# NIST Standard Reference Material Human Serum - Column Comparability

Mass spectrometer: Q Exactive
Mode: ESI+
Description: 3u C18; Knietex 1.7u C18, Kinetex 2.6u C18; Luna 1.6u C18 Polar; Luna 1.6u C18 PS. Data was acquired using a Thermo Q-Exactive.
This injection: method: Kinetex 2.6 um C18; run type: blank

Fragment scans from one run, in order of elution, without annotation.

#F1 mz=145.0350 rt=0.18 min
over 60%: 84.960; 122.019
5 to 25%: 97.008; 102.970; 120.981; 121.966
up to 5%: 56.965; 62.929; 78.997; 85.963; 100.112; 103.956; 104.009; 116.972; 116.997; 118.967; 119.975; 123.023; 135.007; 145.035

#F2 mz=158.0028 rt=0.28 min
over 60%: 125.002
25 to 60%: 97.008; 106.992
5 to 25%: 55.935; 78.997; 111.968; 128.951; 135.945; 146.961; 153.956
up to 5%: 70.942; 72.937; 73.945; 88.968; 90.948; 107.950; 108.958; 112.967; 113.964; 114.971; 125.961; 126.006; 127.007; 129.979; 130.978; 148.018; 158.003

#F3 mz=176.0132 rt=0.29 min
over 60%: 125.002
25 to 60%: 106.992
5 to 25%: 55.935; 97.008; 128.951; 135.945; 146.961; 151.937; 153.956; 158.003; 176.014
up to 5%: 56.891; 68.068; 73.945; 88.968; 107.950; 114.972; 125.961; 130.008; 137.819; 148.018; 153.014; 153.980; 153.998; 162.963

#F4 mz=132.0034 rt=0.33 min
over 60%: 72.937; 122.019
25 to 60%: 90.948; 99.003; 113.964
5 to 25%: 71.930; 86.096; 88.004; 90.903; 97.008; 107.950; 108.958; 125.961
up to 5%: 72.081; 78.997; 80.993; 84.960; 89.002; 89.940; 98.007; 115.964; 132.004

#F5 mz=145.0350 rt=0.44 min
over 60%: 84.960; 122.019
25 to 60%: 121.966
5 to 25%: 62.929; 97.007; 102.970; 120.981
up to 5%: 56.965; 78.997; 85.963; 103.956; 104.008; 116.972; 116.997; 118.968; 120.024; 123.023; 135.007; 138.991; 145.035

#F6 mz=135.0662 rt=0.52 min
over 60%: 135.066
25 to 60%: 84.960; 97.008
5 to 25%: 55.935; 56.965; 76.933; 102.970; 107.050; 117.959
up to 5%: 72.938; 99.060

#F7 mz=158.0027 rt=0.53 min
over 60%: 125.002
25 to 60%: 97.008; 106.992
5 to 25%: 55.935; 78.997; 90.948; 111.968; 125.961; 128.951; 135.945; 146.961; 153.956
up to 5%: 72.937; 73.945; 88.968; 89.940; 107.950; 108.958; 112.967; 114.971; 129.979; 148.018; 158.003

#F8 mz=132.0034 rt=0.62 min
over 60%: 72.937; 122.019
25 to 60%: 90.948; 99.003; 113.964
5 to 25%: 71.930; 86.096; 88.004; 90.903; 97.008; 107.950; 108.958; 125.961
up to 5%: 71.940; 72.081; 73.938; 78.997; 80.993; 84.960; 88.023; 89.002; 89.940; 98.007; 104.008; 115.964; 123.023; 132.004

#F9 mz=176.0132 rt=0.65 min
over 60%: 125.002
25 to 60%: 97.008; 106.992; 128.951; 146.962
5 to 25%: 55.935; 125.961; 135.945; 153.956; 158.003; 176.014
up to 5%: 78.997; 88.968; 90.948; 107.950; 114.972; 151.938; 158.961; 166.029

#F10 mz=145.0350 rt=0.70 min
over 60%: 84.960; 122.019
25 to 60%: 121.966
5 to 25%: 97.008; 102.970; 120.981
up to 5%: 56.965; 62.929; 78.997; 85.963; 103.955; 104.009; 116.972; 116.997; 118.967; 120.024; 123.023; 135.008; 145.035

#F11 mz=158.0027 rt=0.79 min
over 60%: 125.002
25 to 60%: 97.008; 106.992
5 to 25%: 55.935; 78.997; 90.948; 111.968; 125.961; 128.951; 135.945; 146.961; 153.956
up to 5%: 72.937; 73.945; 88.968; 89.940; 105.935; 107.950; 108.958; 112.967; 113.964; 114.971; 129.979; 130.977; 148.019; 158.003

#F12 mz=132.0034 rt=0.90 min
over 60%: 72.937; 122.019
25 to 60%: 90.948; 99.003; 113.964
5 to 25%: 86.096; 88.004; 90.903; 97.008; 107.950; 108.958; 125.961
up to 5%: 71.930; 72.081; 73.938; 78.997; 80.993; 87.004; 88.023; 89.002; 89.940; 98.007; 104.008; 123.022; 132.003

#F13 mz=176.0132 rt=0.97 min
over 60%: 125.002
25 to 60%: 97.008; 106.992; 128.951
5 to 25%: 55.935; 114.972; 135.945; 146.961; 151.938; 153.955; 158.003; 176.013
up to 5%: 88.969; 90.947; 92.901; 107.951; 125.961; 148.019; 154.804; 158.961; 166.029

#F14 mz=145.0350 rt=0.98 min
over 60%: 122.019
25 to 60%: 84.960; 121.966
5 to 25%: 97.007; 102.970; 120.981
up to 5%: 56.965; 62.929; 78.997; 85.963; 103.956; 104.009; 116.972; 118.967; 120.023; 135.008; 138.991; 145.035

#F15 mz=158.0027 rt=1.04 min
over 60%: 125.002
25 to 60%: 97.008; 106.992
5 to 25%: 55.935; 78.997; 111.968; 125.961; 128.951; 135.945; 146.961; 153.956
up to 5%: 70.942; 72.937; 73.945; 88.968; 90.948; 107.950; 108.958; 112.966; 114.971; 129.979; 130.008; 130.977; 148.018; 158.003

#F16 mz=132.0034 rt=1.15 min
over 60%: 72.937; 122.019
25 to 60%: 90.948; 99.003; 113.964
5 to 25%: 71.930; 86.096; 90.903; 97.008; 108.958; 125.961
up to 5%: 71.941; 72.081; 78.997; 80.993; 84.960; 87.004; 88.004; 88.023; 89.002; 89.940; 104.008; 107.951; 123.023; 132.004

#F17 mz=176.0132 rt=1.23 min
over 60%: 125.002
25 to 60%: 106.992; 128.950
5 to 25%: 55.935; 97.008; 114.972; 135.945; 146.962; 153.956; 158.003; 176.014
up to 5%: 79.898; 88.969; 90.947; 121.054; 136.090; 151.937; 158.961

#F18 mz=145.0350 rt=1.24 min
over 60%: 84.960; 122.019
5 to 25%: 97.008; 102.970; 120.981; 121.966
up to 5%: 56.965; 62.929; 78.997; 85.963; 103.955; 104.008; 116.972; 118.967; 120.023; 123.023; 135.007; 138.991; 145.035

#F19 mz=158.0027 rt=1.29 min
over 60%: 125.002
25 to 60%: 97.008; 106.992
5 to 25%: 55.935; 78.997; 111.968; 125.961; 128.951; 135.945; 146.961; 153.956
up to 5%: 72.937; 73.945; 88.968; 90.948; 107.950; 108.958; 112.967; 114.971; 129.978; 130.008; 130.977; 148.018; 158.003

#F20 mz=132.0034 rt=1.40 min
over 60%: 72.937; 122.019
25 to 60%: 90.948; 99.003; 113.964
5 to 25%: 86.096; 88.004; 90.903; 97.008; 108.958; 125.961
up to 5%: 71.930; 71.941; 72.081; 78.997; 80.993; 89.002; 89.940; 98.007; 104.008; 107.950; 132.003

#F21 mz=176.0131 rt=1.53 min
over 60%: 125.002
25 to 60%: 97.007; 106.992; 128.951; 146.961
5 to 25%: 55.935; 114.971; 125.961; 135.945; 153.956; 158.003; 176.014
up to 5%: 78.997; 107.950; 120.023; 130.008; 148.018; 151.938

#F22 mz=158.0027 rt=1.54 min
over 60%: 125.002
25 to 60%: 97.008; 106.992
5 to 25%: 55.935; 78.997; 125.961; 128.951; 135.945; 146.961; 153.956
up to 5%: 72.937; 73.945; 88.968; 90.948; 107.950; 108.958; 111.968; 112.967; 114.971; 129.979; 130.008; 130.977; 148.018; 158.003

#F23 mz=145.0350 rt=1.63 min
over 60%: 122.019
25 to 60%: 84.960
5 to 25%: 97.007; 102.970; 120.981; 121.966
up to 5%: 56.965; 62.929; 78.997; 85.963; 103.956; 104.009; 116.972; 118.967; 123.023; 135.008; 145.035

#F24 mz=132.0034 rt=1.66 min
over 60%: 72.937; 122.019
25 to 60%: 90.948; 99.003; 113.964
5 to 25%: 86.096; 88.004; 90.903; 97.008; 107.950; 108.958; 125.961
up to 5%: 71.930; 71.941; 78.997; 80.993; 84.960; 87.004; 89.002; 89.940; 104.009; 114.966; 123.023; 132.004

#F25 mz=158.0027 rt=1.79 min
over 60%: 125.002
25 to 60%: 97.008; 106.992
5 to 25%: 55.935; 78.997; 90.948; 125.961; 128.951; 135.945; 146.961; 153.956
up to 5%: 72.937; 73.945; 88.968; 105.935; 107.950; 108.958; 111.968; 112.966; 114.971; 129.979; 130.008; 148.018; 158.003

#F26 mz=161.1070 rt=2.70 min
over 60%: 161.107
5 to 25%: 134.071
up to 5%: 63.966; 77.027; 97.879; 105.143; 121.064; 145.866

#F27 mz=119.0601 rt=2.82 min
over 60%: 119.060
up to 5%: 55.742; 65.435; 73.026; 87.617; 112.166

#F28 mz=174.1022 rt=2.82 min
over 60%: 174.102
5 to 25%: 100.112

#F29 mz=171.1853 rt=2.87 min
over 60%: 100.112
up to 5%: 72.081; 171.186

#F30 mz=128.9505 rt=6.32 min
over 60%: 86.006
25 to 60%: 111.968
5 to 25%: 88.953; 95.012
up to 5%: 59.061; 70.065; 70.942; 77.001; 82.065; 85.040; 86.956; 87.055; 87.092; 97.008; 100.076; 106.963; 112.967

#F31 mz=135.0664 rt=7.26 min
over 60%: 135.066
5 to 25%: 72.937; 84.960; 97.008
up to 5%: 55.935; 65.088; 108.056

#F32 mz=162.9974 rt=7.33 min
over 60%: 139.982
25 to 60%: 84.960; 116.966
5 to 25%: 80.945; 102.970; 135.007; 140.030
up to 5%: 62.930; 67.932; 98.103; 98.955; 113.964; 117.966; 117.980; 118.967; 119.975; 120.981; 139.030; 140.982

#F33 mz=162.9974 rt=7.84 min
over 60%: 139.982
25 to 60%: 84.960; 116.966
5 to 25%: 80.945; 98.955; 140.030; 140.983
up to 5%: 90.948; 102.970; 113.964; 115.970; 117.980; 118.967; 119.975; 120.981; 135.008; 138.985; 141.025

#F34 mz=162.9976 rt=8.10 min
over 60%: 139.982
25 to 60%: 116.966
5 to 25%: 80.945; 84.960; 140.030; 140.982
up to 5%: 71.095; 85.081; 98.956; 102.970; 112.006; 113.963; 116.998; 117.966; 117.980; 118.967; 119.975; 120.981; 131.975; 135.008; 138.986; 139.030; 141.025

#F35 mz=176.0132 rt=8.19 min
over 60%: 125.002
25 to 60%: 106.992; 128.950; 146.961
5 to 25%: 55.935; 97.008; 114.972; 125.961; 135.945; 158.003; 176.013
up to 5%: 63.894; 73.071; 82.889; 138.819; 153.956

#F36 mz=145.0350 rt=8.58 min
over 60%: 84.960; 121.966; 122.019
25 to 60%: 102.970
5 to 25%: 62.929; 97.008; 103.955; 120.981
up to 5%: 56.965; 85.963; 104.008; 116.972; 116.997; 118.967; 122.970; 123.023; 135.008

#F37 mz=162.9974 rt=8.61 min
over 60%: 139.982
25 to 60%: 84.960; 116.966
5 to 25%: 80.945; 102.970; 140.030
up to 5%: 98.956; 117.966; 117.980; 118.967; 119.975; 120.981; 135.007; 140.983

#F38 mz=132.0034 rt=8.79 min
over 60%: 72.937; 122.019
25 to 60%: 86.096; 90.948; 99.003; 113.964
5 to 25%: 71.930; 88.004; 90.903; 97.008; 107.950; 108.958; 125.961
up to 5%: 52.034; 62.929; 69.070; 71.940; 72.081; 78.997; 80.993; 84.960; 87.004; 88.023; 89.002; 89.940; 91.083; 98.007; 115.964; 121.966; 126.961

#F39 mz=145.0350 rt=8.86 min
over 60%: 84.960; 121.966; 122.019
25 to 60%: 102.970
5 to 25%: 62.929; 97.007; 103.955; 120.981
up to 5%: 56.965; 78.997; 85.963; 100.112; 104.009; 116.972; 118.967; 135.007; 138.991

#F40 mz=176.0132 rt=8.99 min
over 60%: 125.002
25 to 60%: 106.992; 128.951
5 to 25%: 55.935; 97.008; 135.945; 146.961; 153.955; 158.004; 176.013
up to 5%: 54.012; 114.971; 125.961; 130.065
